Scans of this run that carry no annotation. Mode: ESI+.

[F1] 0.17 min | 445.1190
143.0310/0.125, 156.9774/0.091, 262.8139/0.133, 307.6736/0.099, 314.7887/0.078, 341.0175/0.158, 343.2628/0.136, 348.8978/0.086, 359.0217/0.081, 429.0881/1.000

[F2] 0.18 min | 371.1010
143.0228/0.103, 170.9613/0.066, 262.8093/0.139, 314.6876/0.074, 314.7996/0.099, 315.0028/0.066, 343.2607/0.123, 348.9025/0.124, 353.2209/0.067, 355.0687/1.000

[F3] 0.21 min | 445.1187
143.0283/0.083, 170.9684/0.059, 199.8391/0.090, 262.8116/0.117, 307.6711/0.062, 314.8388/0.081, 341.0166/0.078, 343.2665/0.117, 348.9135/0.082, 429.0878/1.000

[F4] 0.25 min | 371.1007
136.9975/0.055, 143.0301/0.088, 199.8443/0.069, 256.9143/0.050, 262.8065/0.085, 262.9345/0.050, 307.6691/0.072, 314.9649/0.065, 343.2568/0.086, 355.0688/1.000

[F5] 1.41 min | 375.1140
128.0457/0.043, 143.0251/0.044, 199.8380/0.050, 243.0719/1.000, 260.1961/0.072, 262.8081/0.074, 294.2311/0.038, 314.8346/0.039, 343.2591/0.078, 353.2283/0.052

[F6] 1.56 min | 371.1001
143.0286/0.132, 199.8372/0.094, 250.9599/0.106, 262.8059/0.143, 307.6665/0.092, 314.6791/0.078, 314.8328/0.103, 343.2582/0.143, 348.9584/0.102, 355.0691/1.000

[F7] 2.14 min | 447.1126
143.0292/0.122, 199.8335/0.095, 253.0710/0.208, 262.8012/0.113, 271.0808/1.000, 307.6693/0.110, 314.8488/0.073, 343.2485/0.175, 348.9249/0.079, 431.0832/0.329

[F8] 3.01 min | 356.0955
143.0350/0.066, 180.0649/1.000, 191.7744/0.078, 199.8300/0.072, 262.8107/0.090, 285.0100/0.061, 286.0087/0.159, 314.9217/0.057, 341.3898/0.060, 343.2583/0.102

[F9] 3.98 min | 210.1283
143.0270/0.159, 191.0896/0.301, 192.0945/1.000, 193.1015/0.439

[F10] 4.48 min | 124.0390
53.3982/0.187, 53.4097/0.343, 53.4140/0.211, 53.4161/0.161, 53.4190/0.173, 53.4230/0.214, 53.4265/0.172, 53.4325/0.198, 68.5984/0.186, 95.0123/1.000

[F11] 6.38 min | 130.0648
53.4062/0.081, 53.4152/0.094, 53.4187/0.117, 53.4357/0.133, 53.4390/0.130, 53.4446/0.079, 53.4555/0.086, 53.4782/0.086, 68.6339/0.080, 84.0440/1.000

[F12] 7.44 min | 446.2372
143.0295/0.096, 190.7768/0.087, 253.1944/1.000, 262.7960/0.081, 271.2047/0.355, 307.6709/0.112, 315.0336/0.067, 343.2359/0.104, 429.2254/0.669, 431.0842/0.130

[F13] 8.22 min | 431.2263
173.0603/0.165, 223.1691/0.504, 241.1793/0.442, 262.8108/0.159, 273.2059/0.557, 318.9219/0.199, 320.9180/0.417, 353.1837/0.199, 381.1882/0.225, 399.2002/1.000

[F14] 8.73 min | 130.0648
53.4133/0.378, 53.4234/0.352, 53.4253/0.449, 53.4321/0.463, 53.4390/0.290, 53.4545/0.371, 53.4658/0.323, 53.4903/0.259, 68.6183/0.311, 84.0440/1.000

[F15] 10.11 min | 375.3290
137.1315/0.036, 190.7863/0.032, 199.8290/0.032, 211.2049/0.256, 229.2160/0.039, 262.8201/0.044, 313.2366/1.000, 315.1399/0.030, 343.2731/0.045, 353.2686/0.033

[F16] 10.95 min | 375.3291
143.0293/0.096, 156.9763/0.060, 211.2056/0.191, 262.7826/0.059, 262.8010/0.054, 307.6723/0.063, 313.2369/1.000, 315.0018/0.068, 343.2519/0.055, 348.9224/0.074

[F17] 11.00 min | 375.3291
143.0320/0.117, 190.8373/0.067, 199.8315/0.089, 211.2053/0.282, 262.8132/0.109, 307.6765/0.076, 313.2368/1.000, 314.8520/0.065, 315.0087/0.065, 343.2626/0.124

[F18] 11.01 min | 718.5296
262.8007/0.172, 315.0321/0.132, 343.2518/0.155, 467.2024/0.381, 474.9159/0.142, 547.3370/0.108, 572.1183/0.403, 672.7688/0.314, 683.8685/0.148, 701.5030/1.000

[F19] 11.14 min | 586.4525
190.7710/0.127, 262.8104/0.152, 307.6671/0.116, 315.0229/0.108, 341.7165/0.106, 343.2632/0.128, 467.2153/0.369, 474.8902/0.142, 569.4250/1.000, 572.1081/0.309

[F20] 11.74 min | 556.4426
143.0291/0.161, 156.9739/0.094, 190.7874/0.138, 190.8036/0.088, 262.8067/0.113, 307.6638/0.139, 315.2755/0.089, 343.2591/0.163, 467.2108/0.406, 539.4139/1.000

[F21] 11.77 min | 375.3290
143.0317/0.109, 190.7830/0.096, 199.8358/0.071, 211.2056/0.309, 262.7994/0.146, 307.6740/0.091, 313.2366/1.000, 315.0764/0.073, 315.1924/0.071, 343.2485/0.126

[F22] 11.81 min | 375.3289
143.0325/0.150, 190.7751/0.125, 199.8337/0.132, 211.2054/0.181, 262.8010/0.164, 307.6773/0.112, 313.2366/1.000, 315.1495/0.122, 343.2521/0.145, 348.9041/0.113

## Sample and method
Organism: Homo sapiens
Mass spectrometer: LTQ Orbitrap
Time: 24 h
Treatment: blueberry (Vaccinium corymbosum) supplement
Method: positive ionization, DDA, LTQ Orbitrap
Material: urine
Study: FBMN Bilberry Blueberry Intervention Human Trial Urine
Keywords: Metabolomics, Clinical trial, Human Urine, High Resolution LC-MS
MassIVE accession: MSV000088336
